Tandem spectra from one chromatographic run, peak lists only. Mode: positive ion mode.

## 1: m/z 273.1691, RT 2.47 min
    273.1681 / 1000
    114.9560 / 125
    252.0587 / 119
    179.9436 / 105
    219.0791 / 98
    263.0677 / 98
    173.0967 / 95
    189.1581 / 92
    182.9879 / 88
    109.1005 / 78
    116.9856 / 78
    174.9518 / 78
    90.9484 / 71
    165.0081 / 64

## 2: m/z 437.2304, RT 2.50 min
    437.2344 / 1000
    232.9964 / 123
    421.0376 / 92
    196.1430 / 89
    423.0402 / 87
    242.9382 / 84
    191.9979 / 81
    435.2442 / 79
    395.2052 / 76
    235.0035 / 68
    243.9423 / 68
    339.7937 / 68
    133.0425 / 66
    159.0828 / 66

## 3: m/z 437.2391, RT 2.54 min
    437.2353 / 1000
    148.1799 / 82
    413.3865 / 63
    389.1783 / 56
    227.2051 / 53
    414.0478 / 53
    233.1123 / 51
    359.2074 / 48
    363.0006 / 45
    381.0742 / 45
    170.9722 / 44
    181.0131 / 42
    213.1030 / 42
    239.1255 / 42

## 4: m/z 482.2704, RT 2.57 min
    323.0855 / 1000
    217.0733 / 854
    87.0451 / 750
    378.0862 / 750
    289.1588 / 688
    441.3018 / 688
    150.9376 / 667
    250.1160 / 667
    465.2481 / 667
    255.0901 / 625
    373.9963 / 584
    381.0884 / 563
    404.4988 / 563
    381.6578 / 542

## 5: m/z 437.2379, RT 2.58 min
    437.2350 / 1000
    435.1889 / 135
    426.0744 / 92
    299.1702 / 79
    403.2566 / 72
    228.0732 / 70
    382.9751 / 70
    121.0841 / 67
    259.0999 / 67
    399.1239 / 67
    362.0058 / 65
    207.0884 / 63
    233.9542 / 58
    367.2470 / 58

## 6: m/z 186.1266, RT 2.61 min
    163.1149 / 1000
    145.1037 / 269
    127.0935 / 203
    181.1262 / 113
    75.0281 / 68
    164.1195 / 60
    157.1020 / 52
    176.0578 / 51
    169.0963 / 48
    128.0960 / 47
    121.0696 / 42
    93.0375 / 40
    181.0210 / 35
    147.0229 / 34

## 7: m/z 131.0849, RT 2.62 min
    131.0859 / 1000
    106.0390 / 107
    128.8940 / 96
    129.0652 / 70
    103.0529 / 68
    91.0544 / 62
    86.0981 / 60
    80.9931 / 58
    88.9812 / 43
    97.0061 / 43

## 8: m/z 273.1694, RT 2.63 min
    273.1685 / 1000
    271.1460 / 102
    177.0598 / 94
    255.0701 / 91
    118.0662 / 77
    143.0898 / 77
    175.0055 / 66
    124.0128 / 61
    251.0834 / 61
    234.0720 / 58
    269.0236 / 52
    148.9829 / 50

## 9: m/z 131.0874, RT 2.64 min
    131.0853 / 1000
    116.0618 / 143
    86.0955 / 128
    116.9683 / 110
    119.0262 / 104
    129.0715 / 84
    114.9534 / 81

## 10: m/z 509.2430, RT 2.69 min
    380.1244 / 1000
    451.2043 / 907
    131.0854 / 837
    117.0721 / 814
    272.1125 / 814
    193.1701 / 744
    297.0799 / 744
    445.1681 / 744
    467.0193 / 744
    99.0445 / 721
    357.8598 / 674
    336.0192 / 651
    480.0045 / 651
    88.0454 / 628

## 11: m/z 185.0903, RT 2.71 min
    163.1140 / 1000
    145.1039 / 511
    127.0948 / 288
    181.1266 / 276
    75.0287 / 99
    152.0424 / 81
    114.9587 / 80
    95.0173 / 76
    89.0416 / 74
    143.0813 / 72
    156.0900 / 72
    162.0696 / 72
    169.0693 / 72
    161.1032 / 66

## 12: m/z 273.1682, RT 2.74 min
    273.1669 / 1000
    251.0938 / 163
    177.0884 / 126
    117.0707 / 105
    213.1528 / 105
    246.9517 / 96
    187.1111 / 90
    130.8938 / 84
    167.0020 / 84
    259.0777 / 81
    193.9833 / 78
    129.0697 / 72
    190.0808 / 72
    154.9825 / 60

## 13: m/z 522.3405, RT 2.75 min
    503.3078 / 1000
    89.0592 / 787
    520.3328 / 772
    133.0842 / 525
    177.1113 / 496
    221.1399 / 289
    504.3080 / 274
    265.1581 / 151
    522.3427 / 140
    283.1752 / 95
    139.0585 / 77
    143.1051 / 71
    480.5526 / 69
    498.5114 / 66

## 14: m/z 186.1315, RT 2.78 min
    163.1158 / 1000
    186.1294 / 417
    145.1044 / 344
    99.0634 / 294
    75.0274 / 286
    181.1244 / 270
    107.0502 / 153
    89.0413 / 139
    84.9604 / 111
    163.9432 / 103
    121.1061 / 89
    127.0966 / 83
    114.0176 / 70
    157.1060 / 70

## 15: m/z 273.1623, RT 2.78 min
    251.0413 / 1000
    257.1806 / 1000
    87.0440 / 923
    116.0708 / 897
    172.0779 / 769
    125.0999 / 744
    142.9360 / 667
    167.9977 / 667
    233.0950 / 667
    154.9396 / 641
    215.1273 / 615
    185.0267 / 589
    211.0591 / 589
    257.1372 / 589

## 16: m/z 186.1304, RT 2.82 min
    163.1160 / 1000
    186.1320 / 261
    99.0631 / 206
    145.1008 / 176
    127.0941 / 163
    163.9381 / 123
    75.0257 / 121
    111.9957 / 74
    156.9879 / 72
    97.9895 / 68
    115.0564 / 64
    155.0493 / 62
    181.1250 / 62
    117.0760 / 57

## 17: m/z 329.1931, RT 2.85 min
    329.1931 / 1000
    307.2148 / 245
    120.9486 / 184
    327.1586 / 173
    241.2183 / 160
    304.7527 / 139
    126.1041 / 136
    121.0105 / 122
    174.9592 / 122
    310.7068 / 119
    282.1178 / 116
    212.1292 / 112
    327.2045 / 99
    262.9401 / 95

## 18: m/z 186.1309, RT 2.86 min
    163.1143 / 1000
    145.1053 / 836
    127.0939 / 502
    186.1326 / 395
    164.1122 / 144
    181.1273 / 103
    75.0264 / 92
    117.0714 / 62
    111.0397 / 57
    147.0833 / 48
    163.0041 / 48
    174.0371 / 44
    183.0708 / 43
    128.0626 / 42

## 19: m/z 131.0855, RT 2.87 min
    131.0856 / 1000
    86.0954 / 190
    88.0183 / 96
    128.0240 / 89
    114.0903 / 74
    119.0464 / 74
    108.9891 / 69
    100.9445 / 64
    115.0548 / 62
    103.0549 / 59
    91.0530 / 54
    129.0578 / 52

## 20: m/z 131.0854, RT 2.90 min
    131.0869 / 1000
    86.0797 / 114
    108.9970 / 105
    80.9946 / 99
    86.0947 / 70
    115.9595 / 58
    116.0639 / 58

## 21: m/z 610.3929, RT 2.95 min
    608.3853 / 1000
    89.0607 / 424
    133.0857 / 307
    591.3577 / 231
    592.3649 / 172
    177.1138 / 104
    610.3878 / 72
    87.0425 / 64
    600.4207 / 43
    571.2570 / 42
    441.2703 / 38
    145.1021 / 36
    479.0484 / 36
    134.0780 / 34

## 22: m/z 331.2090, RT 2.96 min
    331.2082 / 1000
    329.1939 / 805
    171.0142 / 209
    121.0128 / 159
    139.0043 / 156
    251.1280 / 136
    123.0815 / 127
    137.0066 / 115
    271.9716 / 115
    116.9693 / 97
    203.0847 / 94
    307.2034 / 91
    217.0509 / 89
    239.1146 / 89

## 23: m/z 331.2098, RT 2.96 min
    331.2112 / 1000
    329.1960 / 733
    228.1995 / 112
    137.0144 / 105
    255.0979 / 95
    136.0816 / 88
    211.1185 / 81
    219.1164 / 81
    250.1035 / 81
    157.0414 / 76
    223.1197 / 76
    290.1593 / 76
    134.0589 / 73
    136.9924 / 73

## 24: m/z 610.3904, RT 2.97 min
    608.3829 / 1000
    591.3610 / 580
    133.0903 / 302
    177.1116 / 210
    89.0588 / 183
    610.3943 / 85
    90.0635 / 78
    405.0833 / 67
    564.9434 / 66
    592.3466 / 64
    334.9975 / 55
    310.0880 / 51
    470.9168 / 51
    337.1854 / 48

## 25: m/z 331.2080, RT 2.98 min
    331.2090 / 1000
    329.1929 / 180
    307.2104 / 125
    137.0069 / 69
    239.1126 / 52
    91.0561 / 46
    203.1832 / 42
    161.1348 / 41
    308.2191 / 39
    153.0001 / 36
    133.0448 / 35
    285.0867 / 35
    278.7589 / 34
    301.1417 / 34

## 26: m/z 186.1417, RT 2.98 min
    163.1137 / 1000
    145.1042 / 500
    127.0915 / 274
    75.0260 / 156
    143.9974 / 131
    89.0429 / 116
    129.0655 / 116
    176.0563 / 100
    181.1263 / 100
    93.0368 / 96
    128.0975 / 77
    164.1200 / 68
    99.0603 / 62
    115.9941 / 60

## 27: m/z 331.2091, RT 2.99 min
    331.2074 / 1000
    329.1949 / 195
    307.2138 / 123
    137.0050 / 42
    149.0610 / 40
    308.2136 / 31
    262.1171 / 29
    171.0864 / 28
    329.2392 / 26
    225.0396 / 26
    245.1098 / 25
    234.0721 / 24
    297.9961 / 24
    302.1448 / 24

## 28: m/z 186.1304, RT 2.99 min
    163.1150 / 1000
    145.1046 / 610
    127.0932 / 247
    186.1304 / 122
    181.1253 / 114
    75.0263 / 112
    164.1174 / 105
    146.1037 / 39
    131.0867 / 35
    139.1104 / 35
    179.0914 / 35
    99.0626 / 32
    103.0597 / 32
    117.0782 / 32

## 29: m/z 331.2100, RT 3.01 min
    331.2079 / 1000
    329.1958 / 182
    307.2104 / 66
    329.1342 / 58
    166.0908 / 46
    201.0217 / 45
    322.0699 / 41
    137.0063 / 40
    118.9996 / 35
    265.0794 / 32
    310.2220 / 30
    205.0942 / 29
    295.1613 / 29
    297.0245 / 29

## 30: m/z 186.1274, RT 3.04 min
    163.1141 / 1000
    145.1040 / 524
    127.0933 / 193
    164.1203 / 94
    157.0991 / 84
    75.0276 / 73
    163.9394 / 66
    181.1274 / 54
    89.0457 / 48
    131.0971 / 44
    128.0992 / 42
    159.1174 / 40
    143.9588 / 33
    78.0053 / 32

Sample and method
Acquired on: maXis
Study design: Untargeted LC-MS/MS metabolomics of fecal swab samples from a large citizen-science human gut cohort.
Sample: run type: blank
Study: AmericanGut3K dataset
Keywords: Fecal
